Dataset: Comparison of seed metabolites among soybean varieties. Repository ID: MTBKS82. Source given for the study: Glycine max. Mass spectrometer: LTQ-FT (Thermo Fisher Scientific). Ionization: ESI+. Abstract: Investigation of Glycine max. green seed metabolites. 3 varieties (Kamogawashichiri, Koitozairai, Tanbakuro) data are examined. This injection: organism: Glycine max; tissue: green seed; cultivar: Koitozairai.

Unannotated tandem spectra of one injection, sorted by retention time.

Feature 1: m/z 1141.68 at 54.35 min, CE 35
strong (>30%): 1121.70 1082.67 1081.62
medium (5-30%): 1123.65 1122.66 1084.71 1083.68 1010.65
weak (<5%): 1124.66 1111.75 1085.79 1053.73 1011.76

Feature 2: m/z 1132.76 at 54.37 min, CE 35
strong (>30%): 1101.45
weak (<5%): 1102.45 1043.56 665.38

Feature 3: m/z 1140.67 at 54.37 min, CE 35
strong (>30%): 1121.71 1082.68 1081.59
medium (5-30%): 1123.68 1122.71 1084.60 1083.67
weak (<5%): 1124.65 1111.52 1054.71 1053.65 1011.66 1010.70 914.48

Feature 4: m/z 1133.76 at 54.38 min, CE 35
strong (>30%): 1102.51 1101.52
weak (<5%): 1043.52

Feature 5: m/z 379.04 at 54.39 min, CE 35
strong (>30%): 310.00
medium (5-30%): 312.12 311.06

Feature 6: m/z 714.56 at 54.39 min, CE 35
strong (>30%): 696.36
medium (5-30%): 697.36 534.53
weak (<5%): 601.52 600.43 573.55 551.88 516.52

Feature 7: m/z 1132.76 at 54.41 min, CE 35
strong (>30%): 1101.44
weak (<5%): 1102.53 1043.45 892.54 665.48

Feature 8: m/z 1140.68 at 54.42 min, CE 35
strong (>30%): 1121.74 1082.73 1081.68
medium (5-30%): 1123.67 1122.76 1084.76 1083.66
weak (<5%): 1124.74 1111.65 1053.64 1011.73 1010.65

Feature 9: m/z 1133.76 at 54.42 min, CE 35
strong (>30%): 1102.49 1101.48
weak (<5%): 1084.78 1044.64

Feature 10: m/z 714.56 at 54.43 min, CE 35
strong (>30%): 696.37
medium (5-30%): 697.39 573.42 534.38
weak (<5%): 516.50

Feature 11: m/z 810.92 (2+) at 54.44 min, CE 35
strong (>30%): 1164.59 736.69 680.07
medium (5-30%): 1222.87 1221.78 1165.63 1065.43 994.59 794.23 793.18 788.18 737.68 728.03 722.60 680.96 666.12
weak (<5%): 789.10 667.35 617.37 533.39 456.17 308.26

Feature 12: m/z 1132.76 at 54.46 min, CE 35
strong (>30%): 1101.54
weak (<5%): 1102.60 1083.73 1043.53 665.31

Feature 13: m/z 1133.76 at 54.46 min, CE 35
strong (>30%): 1102.54 1101.50
weak (<5%): 1044.58 1043.48

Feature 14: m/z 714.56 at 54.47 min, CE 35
strong (>30%): 696.37
medium (5-30%): 534.35
weak (<5%): 697.37 516.58

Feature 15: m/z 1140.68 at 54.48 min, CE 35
strong (>30%): 1121.66 1082.69 1081.66
medium (5-30%): 1123.63 1122.63 1084.81 1083.72
weak (<5%): 1124.84 1111.56 1054.82 1053.55 1010.59

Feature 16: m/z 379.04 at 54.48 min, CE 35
strong (>30%): 311.98 309.98
medium (5-30%): 310.99

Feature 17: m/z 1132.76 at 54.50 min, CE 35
strong (>30%): 1101.45
weak (<5%): 1043.55 665.29

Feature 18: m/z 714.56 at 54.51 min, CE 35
strong (>30%): 696.44
medium (5-30%): 534.41
weak (<5%): 697.44 516.52

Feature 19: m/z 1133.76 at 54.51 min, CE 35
strong (>30%): 1102.60 1101.47
weak (<5%): 1043.56

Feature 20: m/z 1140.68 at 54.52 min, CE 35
strong (>30%): 1121.60 1082.63 1081.62
medium (5-30%): 1123.74 1122.69 1084.74 1083.63
weak (<5%): 1124.84 1112.72 1111.57 1054.71 1053.59 1011.53 1010.58

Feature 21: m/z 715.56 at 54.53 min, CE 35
strong (>30%): 697.43 696.43
medium (5-30%): 575.59 551.99 535.38 534.45
weak (<5%): 573.43

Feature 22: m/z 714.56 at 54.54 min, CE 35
strong (>30%): 696.36
medium (5-30%): 534.38
weak (<5%): 697.35 552.15

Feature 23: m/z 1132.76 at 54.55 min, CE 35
strong (>30%): 1101.42
weak (<5%): 1102.58 1043.40 665.40

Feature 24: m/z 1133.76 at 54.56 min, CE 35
strong (>30%): 1102.53 1101.51
weak (<5%): 1044.68 1043.55

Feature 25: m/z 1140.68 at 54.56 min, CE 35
strong (>30%): 1121.67 1082.66 1081.62
medium (5-30%): 1123.78 1122.73 1084.73 1083.70
weak (<5%): 1124.81 1112.55 1111.55 1053.61 1011.58 1010.65 915.60

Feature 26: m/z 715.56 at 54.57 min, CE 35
strong (>30%): 697.44 696.41
medium (5-30%): 575.48 535.47 534.42
weak (<5%): 573.34 552.36

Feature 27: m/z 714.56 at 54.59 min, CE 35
strong (>30%): 696.35
medium (5-30%): 534.32
weak (<5%): 697.41 552.19 516.63

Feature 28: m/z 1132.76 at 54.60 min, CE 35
strong (>30%): 1101.48
weak (<5%): 1102.52 1083.64 1043.51 665.43

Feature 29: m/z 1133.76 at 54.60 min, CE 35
strong (>30%): 1102.51 1101.53
weak (<5%): 1044.63 1043.39 665.34

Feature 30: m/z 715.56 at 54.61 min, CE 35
strong (>30%): 697.49 696.42
medium (5-30%): 534.45
weak (<5%): 575.61 552.04 535.60
